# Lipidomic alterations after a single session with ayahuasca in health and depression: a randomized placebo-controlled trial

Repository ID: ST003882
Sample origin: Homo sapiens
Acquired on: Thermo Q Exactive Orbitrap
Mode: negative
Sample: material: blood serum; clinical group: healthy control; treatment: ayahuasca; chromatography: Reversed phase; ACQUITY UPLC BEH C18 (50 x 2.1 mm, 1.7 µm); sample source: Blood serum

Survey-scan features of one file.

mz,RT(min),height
237.1494,1.06,8.4e4
357.1918,1.06,8.0e4
414.8869,1.08,4.9e5
424.1977,1.08,1.3e5
235.9208,1.08,8.1e4
112.0516,1.08,8.1e4
375.2019,1.08,8.0e4
453.1685,1.09,4.4e5
480.1874,1.09,2.0e5
467.3124,1.09,2.0e5
256.9579,1.09,1.9e5
165.0407,1.09,1.1e5
417.3221,1.09,9.7e4
329.1604,1.09,9.1e4
406.9362,1.09,8.6e4
421.2236,1.10,2.0e5
140.9735,1.10,1.9e5
396.1459,1.10,1.9e5
393.1715,1.10,1.6e5
241.1808,1.10,1.2e5
176.9495,1.10,1.0e5
356.9757,1.11,1.5e5
254.9065,1.11,1.5e5
285.0857,1.11,1.3e5
482.2046,1.11,1.2e5
158.0610,1.11,1.0e5
284.9904,1.11,8.8e4
139.0231,1.11,8.8e4
122.0328,1.11,8.6e4
769.3360,1.12,3.6e5
314.8732,1.12,1.3e5
198.0748,1.12,9.7e4
163.0400,1.12,9.0e4
441.2507,1.14,3.9e5
212.0904,1.14,2.6e5
491.2285,1.14,1.9e5
172.9499,1.14,1.1e5
654.8081,1.14,1.1e5
150.0018,1.15,4.1e5
116.0717,1.15,2.6e5
246.0746,1.15,1.6e5
334.9928,1.15,1.2e5
313.1195,1.15,1.0e5
378.1568,1.16,3.0e5
485.2787,1.16,2.6e5
519.2234,1.16,1.9e5
271.2280,1.16,1.0e5
543.2844,1.16,1.0e5
529.3047,1.17,1.7e5
146.9600,1.17,1.7e5
197.1547,1.19,1.6e5
114.0560,1.19,1.4e5
573.3308,1.19,1.3e5
118.0411,1.19,8.3e4
141.0113,1.20,4.5e5
127.0764,1.20,8.0e4
835.3914,1.21,2.3e5
295.2278,1.21,1.0e5
410.1616,1.22,2.0e5
407.1871,1.22,1.9e5
199.0528,1.22,8.2e4
365.8885,1.24,9.5e4
290.8833,1.24,8.3e4
145.0618,1.25,1.9e5
477.2491,1.25,1.9e5
357.9745,1.25,9.8e4
331.1398,1.25,9.1e4
230.0394,1.25,8.9e4
695.2994,1.26,2.3e5
301.1656,1.26,8.8e4
298.2468,1.26,8.2e4
378.0582,1.27,8.3e4
125.9001,1.29,1.2e5
755.0718,1.30,1.5e5
223.1703,1.30,1.3e5
283.1915,1.30,8.2e4
337.2054,1.31,4.9e5
758.0468,1.31,4.0e5
141.0631,1.31,1.2e5
422.1831,1.31,8.1e4
111.0200,1.31,8.1e4
141.0113,1.32,3.8e5
736.1376,1.33,1.3e5
172.9503,1.33,9.7e4
319.2277,1.35,2.0e5
223.0287,1.35,8.2e4
162.9398,1.36,1.2e5
320.9969,1.37,3.1e5
434.8862,1.37,1.1e5
330.9016,1.38,2.3e5
142.9751,1.38,1.6e5
761.3543,1.38,1.5e5
402.9997,1.38,1.5e5
430.8607,1.38,1.3e5
421.2027,1.38,1.0e5
270.9350,1.40,2.2e5
238.9940,1.40,2.0e5
352.9380,1.40,1.4e5
424.1776,1.40,1.2e5
408.8789,1.40,1.2e5
